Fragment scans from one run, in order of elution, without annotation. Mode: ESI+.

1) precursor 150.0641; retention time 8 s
[105.035, 999]; [77.040, 213]; [106.037, 121]; [95.049, 120]

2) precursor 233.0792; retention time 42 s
[216.940, 999]; [84.960, 946]; [85.029, 762]; [215.024, 657]; [105.033, 538]; [198.930, 465]; [74.061, 444]; [176.939, 440]; [197.014, 408]; [174.983, 379]; [115.006, 363]; [91.053, 359]; [179.002, 355]; [146.098, 342]; [84.081, 334]; [132.105, 306]

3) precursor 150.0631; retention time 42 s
[105.034, 999]; [95.048, 228]; [77.039, 138]; [106.037, 55]; [139.030, 52]

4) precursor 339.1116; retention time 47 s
[337.106, 999]; [258.963, 168]; [105.034, 115]; [276.976, 89]; [120.080, 80]; [163.076, 70]; [308.904, 51]; [207.109, 46]; [198.997, 43]; [295.924, 37]; [269.927, 36]; [233.967, 36]; [339.111, 34]; [294.913, 33]

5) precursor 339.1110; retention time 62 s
[337.107, 999]; [258.964, 152]; [120.079, 113]; [198.998, 104]; [163.077, 96]; [105.033, 91]; [308.908, 58]; [276.974, 52]; [166.087, 47]; [260.964, 44]; [121.084, 37]; [339.111, 37]; [183.101, 36]; [281.064, 36]; [215.023, 34]

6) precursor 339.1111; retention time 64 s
[337.106, 999]; [258.965, 220]; [120.080, 104]; [276.977, 83]; [198.997, 73]; [163.078, 64]; [105.031, 61]; [181.082, 54]; [233.965, 54]; [290.900, 53]; [177.104, 44]; [295.916, 41]; [312.929, 41]; [217.007, 40]; [166.090, 39]; [339.106, 38]; [234.902, 37]

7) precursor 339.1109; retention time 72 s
[337.105, 999]; [258.963, 155]; [105.034, 97]; [198.998, 83]; [308.912, 76]; [276.971, 63]; [163.076, 55]; [269.923, 46]; [290.903, 46]; [233.965, 45]; [121.022, 43]; [314.923, 40]; [337.203, 38]; [259.959, 36]; [339.112, 35]; [217.005, 35]; [213.006, 33]; [215.027, 32]; [144.103, 32]

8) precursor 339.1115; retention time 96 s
[337.106, 999]; [258.963, 154]; [105.034, 95]; [308.905, 76]; [276.977, 71]; [163.074, 56]; [233.968, 51]; [337.210, 40]; [215.024, 37]; [270.925, 37]; [290.897, 35]; [300.904, 34]; [259.961, 31]; [295.920, 31]

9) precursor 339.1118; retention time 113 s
[337.105, 999]; [258.964, 170]; [276.978, 85]; [163.076, 85]; [339.111, 41]; [233.973, 41]; [308.904, 41]; [105.032, 40]; [290.902, 38]; [198.998, 37]; [260.961, 36]; [337.204, 33]; [217.039, 31]; [309.909, 31]

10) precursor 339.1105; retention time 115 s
[337.105, 999]; [258.963, 182]; [105.034, 114]; [308.908, 105]; [163.079, 82]; [217.008, 53]; [270.921, 47]; [276.973, 46]; [181.048, 45]; [262.033, 43]; [261.024, 42]; [339.109, 38]; [151.039, 37]; [198.996, 35]; [313.928, 34]

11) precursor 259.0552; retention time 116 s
[234.951, 999]; [252.959, 287]; [230.931, 212]; [216.940, 211]; [235.952, 204]; [212.920, 204]; [248.939, 203]; [198.996, 161]; [236.949, 158]; [217.041, 134]; [199.032, 108]; [198.931, 92]; [200.991, 82]; [254.956, 69]; [215.021, 66]; [181.055, 64]; [105.034, 61]; [107.085, 59]; [213.010, 55]; [187.023, 51]

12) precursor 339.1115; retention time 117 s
[337.106, 999]; [258.966, 164]; [105.033, 109]; [276.977, 76]; [163.075, 71]; [308.913, 69]; [290.901, 58]; [339.110, 56]; [337.200, 48]; [151.039, 44]; [198.991, 37]; [233.964, 36]; [217.007, 35]; [197.013, 33]; [260.955, 32]; [165.052, 30]; [261.030, 30]

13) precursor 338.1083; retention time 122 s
[338.109, 999]; [312.929, 847]; [258.962, 781]; [294.919, 662]; [276.910, 239]; [233.972, 236]; [197.014, 231]; [215.025, 229]; [259.964, 211]; [290.900, 196]; [179.003, 194]; [269.926, 154]; [299.909, 150]; [105.030, 147]; [216.024, 147]; [276.975, 147]; [267.916, 143]; [317.905, 140]; [314.927, 134]

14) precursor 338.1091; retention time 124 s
[294.918, 999]; [338.107, 994]; [258.963, 478]; [312.934, 415]; [308.910, 272]; [276.901, 263]; [215.019, 229]; [197.014, 220]; [251.944, 188]; [259.964, 183]; [290.896, 172]; [267.055, 156]; [250.936, 147]

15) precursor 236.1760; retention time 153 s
[236.177, 999]; [111.092, 898]; [216.942, 840]; [198.929, 470]; [105.035, 459]; [215.023, 406]; [109.073, 336]; [110.084, 333]; [149.015, 263]; [174.985, 260]; [197.015, 243]; [163.076, 227]; [184.968, 227]

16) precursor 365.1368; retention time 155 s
[365.136, 999]; [181.096, 124]; [86.097, 60]; [207.054, 55]; [163.088, 48]; [243.099, 48]; [337.207, 48]; [353.056, 44]; [120.080, 39]

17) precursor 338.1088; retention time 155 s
[258.964, 999]; [338.108, 824]; [294.919, 752]; [312.930, 511]; [137.061, 388]; [105.033, 340]; [276.912, 256]; [120.083, 227]; [215.027, 227]; [217.006, 217]; [179.002, 212]; [274.143, 204]; [177.056, 201]; [122.037, 193]; [84.082, 189]; [249.120, 189]; [308.907, 186]; [276.973, 180]; [336.226, 178]; [162.093, 175]; [290.896, 175]; [296.916, 175]; [202.996, 173]

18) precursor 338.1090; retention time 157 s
[338.109, 999]; [258.966, 607]; [336.230, 302]; [136.077, 280]; [312.930, 277]; [276.975, 263]; [294.920, 221]; [258.908, 181]; [137.106, 171]; [120.084, 164]; [215.021, 163]; [285.066, 161]; [302.139, 147]; [197.010, 144]; [160.994, 129]; [178.999, 129]

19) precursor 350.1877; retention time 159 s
[350.185, 999]; [260.062, 820]; [278.073, 464]; [105.032, 277]; [289.062, 211]; [232.066, 172]; [197.051, 161]; [149.066, 145]; [236.063, 140]

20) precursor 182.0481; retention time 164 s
[91.054, 999]; [140.003, 330]; [158.012, 289]; [174.985, 235]; [176.024, 232]; [176.982, 174]; [167.995, 84]; [156.976, 65]; [105.035, 63]; [158.996, 49]; [92.059, 41]; [109.992, 40]; [140.963, 40]; [124.006, 38]; [132.033, 38]; [138.965, 33]; [106.076, 33]; [137.106, 31]

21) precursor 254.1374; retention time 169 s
[234.952, 999]; [216.940, 161]; [198.929, 92]; [174.986, 78]; [248.942, 71]; [236.953, 68]; [235.952, 64]; [136.093, 54]; [120.083, 53]; [105.039, 51]; [116.997, 51]; [170.100, 51]; [159.021, 49]; [158.927, 48]; [134.964, 46]; [98.986, 45]

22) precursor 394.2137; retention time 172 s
[394.214, 999]; [337.107, 405]; [233.082, 109]; [120.082, 98]; [166.087, 96]; [141.099, 90]; [201.119, 88]; [265.081, 84]

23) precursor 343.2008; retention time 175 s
[105.033, 999]; [163.076, 952]; [202.109, 430]; [145.050, 222]; [106.038, 118]; [84.081, 116]; [341.202, 107]; [203.113, 96]; [164.080, 89]; [255.093, 70]; [123.119, 66]; [271.046, 63]; [81.069, 55]; [253.041, 52]; [267.096, 52]; [183.103, 51]; [211.107, 51]; [226.071, 49]; [95.049, 46]

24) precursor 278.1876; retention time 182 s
[234.952, 999]; [120.081, 318]; [252.963, 311]; [216.941, 191]; [202.109, 138]; [235.951, 127]; [198.931, 100]; [145.049, 98]; [236.949, 87]; [261.124, 45]; [103.054, 43]; [253.963, 43]; [123.117, 38]; [217.078, 35]; [84.080, 35]; [159.065, 35]; [121.086, 33]; [258.165, 32]; [254.964, 31]; [156.104, 30]; [233.967, 30]; [84.959, 26]; [140.144, 25]; [185.049, 23]; [218.117, 23]; [124.119, 23]; [147.081, 23]; [215.019, 22]; [115.036, 22]; [102.091, 22]; [105.031, 21]; [178.093, 21]; [262.119, 21]; [266.956, 21]; [81.070, 21]; [159.094, 21]

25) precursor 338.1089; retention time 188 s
[167.070, 999]; [338.112, 953]; [116.984, 429]; [215.024, 419]; [294.921, 392]; [98.975, 379]; [258.964, 374]; [181.093, 328]; [158.997, 307]; [312.932, 258]; [320.192, 223]; [189.094, 212]; [249.114, 211]; [177.007, 209]; [219.099, 208]; [181.050, 187]; [123.084, 156]; [120.083, 148]; [271.052, 141]; [134.098, 140]; [175.079, 140]; [263.076, 135]; [137.060, 132]; [165.057, 129]; [163.087, 128]; [179.002, 122]; [230.075, 122]; [231.097, 122]; [232.071, 122]; [159.079, 117]; [190.132, 116]; [320.158, 114]

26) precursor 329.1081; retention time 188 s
[149.060, 999]; [98.976, 469]; [105.034, 428]; [167.072, 421]; [116.986, 260]; [187.078, 247]; [249.110, 194]; [267.156, 174]; [159.081, 153]; [177.007, 146]; [204.078, 146]; [181.087, 124]; [189.092, 121]; [158.998, 120]; [219.105, 113]; [203.059, 106]; [145.065, 99]; [134.997, 97]; [327.179, 92]; [129.070, 72]; [143.088, 72]; [271.054, 70]; [224.069, 69]; [232.031, 67]; [161.059, 67]; [123.043, 63]; [131.087, 62]; [161.099, 61]; [267.099, 61]; [275.040, 61]; [215.026, 60]; [250.121, 59]; [259.090, 56]; [227.022, 55]; [269.080, 54]; [209.049, 54]

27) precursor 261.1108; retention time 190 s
[246.137, 999]; [231.114, 220]; [197.012, 217]; [232.121, 193]; [215.023, 186]; [217.099, 148]; [189.137, 115]; [247.137, 103]; [105.034, 94]; [190.073, 82]; [161.108, 77]; [217.136, 76]; [146.059, 74]; [205.097, 74]; [179.001, 73]; [234.951, 73]; [236.951, 63]; [99.045, 61]; [150.984, 59]; [235.945, 59]; [189.106, 53]; [207.104, 50]; [190.143, 45]; [168.994, 45]; [244.124, 45]; [244.937, 43]; [216.092, 42]; [218.143, 38]; [163.064, 37]; [247.107, 36]; [147.081, 36]; [98.975, 36]; [189.065, 35]; [216.026, 34]; [198.997, 33]; [198.018, 31]

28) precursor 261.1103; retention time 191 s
[246.137, 999]; [231.115, 219]; [197.012, 212]; [215.024, 208]; [146.061, 172]; [232.119, 160]; [105.034, 152]; [217.097, 144]; [150.986, 140]; [247.140, 127]; [190.075, 84]; [198.999, 69]; [168.996, 68]; [205.097, 67]; [236.949, 64]; [235.953, 56]; [234.951, 55]; [189.137, 55]; [190.146, 54]; [179.001, 53]; [229.041, 50]; [161.110, 48]; [179.109, 48]; [99.046, 46]; [187.029, 46]; [175.125, 44]; [163.060, 42]; [218.143, 41]; [95.061, 40]; [261.108, 40]; [193.016, 36]; [247.117, 36]; [171.035, 32]; [244.929, 32]; [210.042, 31]; [217.136, 31]

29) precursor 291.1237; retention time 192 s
[215.024, 999]; [197.013, 587]; [179.003, 345]; [275.140, 277]; [160.991, 196]; [291.121, 140]; [276.148, 131]; [230.143, 80]; [198.016, 65]; [84.960, 65]; [202.107, 58]; [84.080, 47]; [201.005, 44]; [233.034, 42]; [102.092, 42]; [145.051, 42]; [238.038, 40]; [261.102, 40]; [258.964, 36]; [146.097, 35]; [262.132, 34]; [243.048, 33]; [216.028, 32]; [203.062, 32]; [81.071, 31]; [148.074, 31]; [105.034, 30]; [123.117, 28]; [233.127, 27]; [182.995, 26]; [270.984, 26]; [175.099, 26]; [181.130, 26]; [122.096, 24]; [243.087, 24]; [268.093, 24]

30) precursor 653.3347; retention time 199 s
[653.335, 999]; [337.106, 386]; [338.108, 79]

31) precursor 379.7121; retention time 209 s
[89.060, 999]; [189.112, 831]; [305.159, 811]; [331.174, 756]; [347.170, 746]; [349.188, 707]; [357.169, 658]; [277.096, 639]; [125.096, 637]; [233.071, 614]; [357.671, 553]; [375.202, 540]; [171.101, 538]; [251.081, 522]; [303.146, 512]; [261.132, 437]; [99.043, 433]; [133.087, 417]; [263.086, 407]; [111.046, 402]; [69.034, 378]; [117.070, 363]; [159.121, 356]; [207.055, 350]; [245.071, 345]; [163.078, 330]; [203.109, 278]; [161.064, 276]; [335.159, 273]; [177.114, 265]; [100.053, 264]; [348.179, 262]; [122.065, 256]

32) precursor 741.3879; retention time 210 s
[741.388, 999]; [133.086, 17]; [155.071, 11]; [177.110, 11]; [555.245, 8]; [555.180, 7]; [89.059, 7]; [553.234, 6]; [471.125, 6]; [134.089, 5]

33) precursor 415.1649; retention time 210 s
[245.070, 999]; [263.081, 943]; [227.060, 335]; [264.085, 110]; [246.074, 96]; [415.164, 84]; [209.049, 80]; [281.092, 56]; [189.044, 49]; [228.064, 41]; [171.034, 24]; [207.055, 24]

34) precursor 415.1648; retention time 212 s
[245.071, 999]; [263.081, 965]; [227.060, 368]; [264.084, 116]; [246.074, 95]; [209.048, 71]; [415.164, 55]; [281.095, 49]; [189.043, 46]; [228.063, 38]; [191.108, 25]; [247.074, 25]; [171.034, 23]

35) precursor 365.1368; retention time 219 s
[365.137, 999]; [159.118, 136]; [349.200, 79]; [336.106, 74]; [165.089, 71]; [250.075, 69]; [318.097, 64]; [243.099, 61]; [84.081, 60]; [167.064, 53]; [105.034, 50]; [337.104, 48]; [232.067, 46]; [119.085, 44]; [135.077, 43]

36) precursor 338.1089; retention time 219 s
[338.110, 999]; [294.917, 739]; [215.024, 664]; [258.964, 497]; [197.012, 474]; [312.932, 350]; [198.997, 255]; [267.058, 218]; [164.071, 216]; [285.064, 204]; [179.003, 202]; [336.193, 186]; [290.901, 174]; [321.217, 167]; [314.922, 158]; [227.059, 153]; [276.970, 151]; [123.079, 142]; [233.972, 142]; [276.909, 134]; [311.126, 134]

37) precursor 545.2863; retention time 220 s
[337.105, 999]; [338.109, 154]; [233.079, 141]; [545.286, 137]; [542.278, 67]; [542.781, 42]; [543.280, 22]

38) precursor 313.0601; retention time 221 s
[149.060, 999]; [105.034, 532]; [215.023, 131]; [181.050, 84]; [179.002, 54]; [197.011, 54]; [150.063, 48]; [285.065, 36]; [238.999, 33]; [201.036, 31]; [267.062, 31]; [212.985, 28]; [168.996, 25]

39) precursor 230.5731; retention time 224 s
[105.034, 999]; [149.061, 550]; [215.024, 436]; [197.013, 302]; [179.003, 193]; [95.049, 152]; [150.063, 101]; [160.993, 100]; [106.036, 74]; [216.027, 58]; [77.039, 51]; [119.000, 35]; [116.997, 34]; [163.027, 28]; [198.016, 27]; [202.016, 26]; [56.964, 24]; [180.005, 23]

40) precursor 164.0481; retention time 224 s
[105.035, 999]; [95.049, 382]; [77.040, 199]; [119.001, 155]; [137.013, 108]; [84.959, 88]; [100.993, 76]; [141.025, 62]; [145.018, 58]; [133.983, 53]; [116.984, 44]; [98.974, 40]; [96.050, 38]; [121.021, 38]; [106.053, 37]

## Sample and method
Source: Homo sapiens
Acquired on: impact
Method: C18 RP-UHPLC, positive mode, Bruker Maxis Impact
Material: Stool
Data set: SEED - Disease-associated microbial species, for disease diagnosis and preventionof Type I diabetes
